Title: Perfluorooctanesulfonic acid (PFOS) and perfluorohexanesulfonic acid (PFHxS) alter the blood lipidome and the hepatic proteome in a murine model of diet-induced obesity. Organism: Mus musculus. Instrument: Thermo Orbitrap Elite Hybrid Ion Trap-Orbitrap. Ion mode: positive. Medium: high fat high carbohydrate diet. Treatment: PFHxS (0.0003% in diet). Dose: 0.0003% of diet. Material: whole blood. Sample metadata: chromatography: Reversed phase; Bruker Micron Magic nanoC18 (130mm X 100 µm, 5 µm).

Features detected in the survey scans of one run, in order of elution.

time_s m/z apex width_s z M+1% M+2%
14 399.163 2.3e4 13 - - -
14 391.194 2.1e4 17 - - -
14 382.314 2.0e4 17 - - -
14 385.147 1.8e4 13 - - -
14 423.199 1.7e4 17 - - -
14 366.282 1.4e4 17 - - -
14 377.157 1.1e4 17 - - -
14 421.183 9.4e3 13 - - -
14 453.209 9.3e3 17 - - -
18 379.173 2.1e4 17 - - -
18 399.199 1.3e4 17 - - -
18 359.056 9.3e3 17 - - -
147 389.178 2.4e4 25 - - -
147 361.139 2.4e4 20 - - -
156 397.096 6.0e3 21 - - -
156 363.023 5.8e3 17 - - -
156 378.895 4.4e3 21 - - -
160 360.884 6.4e3 17 - - -
160 363.162 5.5e3 26 - - -
160 363.111 5.0e3 21 - - -
160 364.879 4.3e3 22 - - -
160 430.978 3.7e3 17 - - -
164 376.945 9.5e3 26 - - -
164 425.215 2.7e3 25 - - -
164 379.052 2.4e3 24 - - -
164 527.157 1.7e3 30 - - -
169 468.102 2.1e4 42 - - -
169 391.016 1.2e4 30 - - -
169 362.930 7.6e3 22 - - -
169 425.288 7.0e3 35 1 24 -
169 368.888 4.5e3 28 - - -
169 350.864 4.2e3 27 - - -
169 358.989 4.0e3 22 - - -
169 357.012 3.7e3 17 - - -
169 469.329 3.4e3 17 - - -
169 428.855 3.3e3 30 - - -
169 442.871 3.0e3 31 - - -
169 400.935 2.9e3 24 - - -
169 470.098 2.6e3 34 - - -
169 421.329 2.4e3 17 - - -
169 442.300 2.3e3 21 - - -
169 350.987 2.2e3 30 - - -
169 359.240 2.2e3 19 - - -
169 454.923 2.1e3 22 - - -
169 440.907 2.1e3 17 - - -
169 357.203 2.0e3 30 - - -
169 370.897 1.8e3 17 - - -
169 520.848 1.8e3 34 - - -
169 415.273 1.8e3 22 - - -
169 532.899 1.6e3 24 - - -
169 350.876 1.5e3 19 - - -
169 514.888 1.2e3 19 - - -
169 606.882 1.1e3 21 - - -
173 506.832 2.4e3 31 1 37 -
173 504.868 2.0e3 22 - - -
173 426.892 1.7e3 22 - - -
173 475.097 1.5e3 22 - - -
173 566.799 1.3e3 18 - - -
177 1003.243 2.4e4 29 1 100 85
177 1146.325 2.0e4 29 1 109 103
177 929.224 1.6e4 29 1 89 66
177 511.107 1.5e4 15 2 59 -
177 850.250 1.5e4 29 1 69 55
177 776.232 1.4e4 28 1 55 40
177 1072.306 1.4e4 29 1 105 81
177 1220.344 1.1e4 29 1 108 106
177 908.238 7.0e3 34 1 79 62
177 1295.363 5.8e3 25 1 94 78
177 982.256 5.8e3 32 1 81 60
177 855.206 4.6e3 26 - - -
177 1151.280 4.6e3 34 1 112 98
177 1294.362 4.2e3 28 - - -
177 1012.303 3.8e3 28 1 97 74
177 621.136 3.8e3 21 2 94 -
177 1077.261 3.6e3 25 1 101 81
177 760.201 3.5e3 34 1 59 54
177 547.118 3.2e3 22 2 93 -
177 585.625 3.2e3 18 2 55 -
177 857.204 3.0e3 21 - - -
177 938.285 2.9e3 24 1 72 -
177 933.221 2.8e3 25 - - -
177 465.083 2.7e3 21 - - -
177 430.913 2.3e3 19 - - -
177 1225.299 2.3e3 25 1 112 -
177 658.146 2.1e3 22 2 100 -
177 561.107 1.9e3 21 - - -
177 783.185 1.9e3 25 - - -
177 913.193 1.6e3 25 1 72 -
177 797.152 1.6e3 19 - - -
177 704.210 1.5e3 14 - - -
177 560.840 1.4e3 16 - - -
177 1155.279 1.4e3 25 - - -
177 1369.382 1.3e3 25 - - -
177 1056.272 1.3e3 22 - - -
177 835.219 1.2e3 21 - - -
177 552.783 1.2e3 26 - - -
177 546.825 9.5e2 29 - - -
177 483.076 8.8e2 40 - - -
181 412.876 2.4e3 25 - - -
181 492.817 1.9e3 31 - - -
181 438.974 1.7e3 18 - - -
181 424.897 1.6e3 34 - - -
181 578.851 1.4e3 19 - - -
181 564.835 1.2e3 22 - - -
181 630.191 1.2e3 15 - - -
184 543.117 3.8e3 38 1 29 -
184 414.840 2.8e3 37 1 30 29
184 490.853 2.6e3 26 - - -
184 601.087 2.2e3 32 - - -
184 486.858 1.6e3 25 - - -
184 372.883 1.5e3 22 - - -
184 472.842 1.4e3 12 - - -
184 364.974 1.2e3 18 - - -
184 550.819 9.9e2 22 - - -
184 375.077 9.6e2 29 - - -
184 532.809 8.7e2 11 - - -
184 1162.341 8.5e2 19 - - -
185 527.068 3.4e3 34 1 31 -
185 550.217 1.4e3 32 - - -
185 624.236 1.3e3 21 1 47 -
185 637.093 9.8e2 28 - - -
185 698.254 7.7e2 15 - - -
187 539.162 4.9e3 37 - - -
187 506.086 2.8e3 595 - - -
187 540.158 1.4e3 37 - - -
187 449.121 1.4e3 34 - - -
187 765.156 1.1e3 25 - - -
187 471.095 1.0e3 46 - - -
187 1156.278 8.1e2 19 - - -
187 419.995 8.0e2 88 - - -
188 542.120 5.6e3 46 - - -
188 685.203 4.4e3 37 - - -
188 452.870 3.6e3 28 - - -
188 454.867 3.3e3 25 - - -
188 758.221 2.3e3 28 1 66 49
188 837.196 1.8e3 25 1 68 -
188 988.212 9.2e2 21 - - -
188 448.099 8.2e2 23 - - -
188 1087.323 7.9e2 13 - - -
188 433.047 7.7e2 26 - - -
190 832.240 1.3e4 32 1 74 49
190 906.259 7.9e3 28 1 73 61
190 686.200 3.2e3 37 1 43 24
190 689.158 1.6e3 28 - - -
190 565.071 1.6e3 36 - - -
190 392.288 1.5e3 22 - - -
190 374.080 1.2e3 106 - - -
190 523.114 1.2e3 22 - - -
190 912.214 1.1e3 13 1 48 -
190 1060.251 8.4e2 13 - - -
190 986.234 8.0e2 13 - - -
193 980.277 3.7e3 28 1 81 71
193 507.083 2.1e3 172 1 35 -
193 413.057 7.8e2 21 - - -
195 1054.296 3.1e3 24 1 104 80
195 911.214 1.2e3 13 - - -
195 734.569 8.4e2 10 - - -
195 776.580 8.2e2 10 - - -
196 428.891 5.5e3 20 - - -
198 815.214 1.4e4 32 1 73 56
198 1111.288 1.4e4 34 1 105 98
198 1037.269 1.2e4 32 1 98 80
198 577.126 1.1e4 1918 - - -
198 430.888 1.1e4 28 1 9 84
198 1186.307 8.9e3 32 - - -
198 1185.307 7.3e3 34 - - -
198 741.195 6.4e3 34 1 60 41
198 447.123 5.1e3 183 - - -
198 434.882 3.7e3 23 - - -
198 521.118 2.2e3 36 - - -
198 652.145 2.1e3 34 - - -
198 725.164 2.0e3 32 - - -
198 653.142 1.5e3 25 - - -
198 595.137 1.4e3 28 - - -
198 727.161 9.0e2 29 - - -
198 375.101 7.7e2 21 - - -
201 467.043 2.9e3 10 - - -
201 580.123 1.2e3 29 - - -
201 477.000 7.8e2 11 - - -
213 963.252 1.4e4 8 1 93 79
213 889.233 1.1e4 8 1 82 62
213 998.289 9.5e3 8 1 95 -
213 393.298 3.9e3 10 - - -
213 1037.270 3.0e3 13 - - -
213 414.269 2.3e3 13 - - -
215 615.140 2.6e3 16 - - -
215 481.154 8.0e2 12 - - -
215 555.173 7.9e2 13 - - -
217 544.118 9.5e2 12 - - -
219 376.820 7.2e3 5 - - -
219 382.837 6.3e3 7 - - -
219 398.802 3.1e3 7 - - -
219 404.819 2.7e3 7 - - -
219 420.784 1.5e3 5 - - -
221 502.787 1.6e3 7 - - -
225 436.890 2.9e3 26 - - -
225 430.914 2.0e3 21 - - -
227 430.888 1.2e4 9 - - -
227 432.885 1.1e4 9 - - -
227 434.882 4.0e3 9 - - -
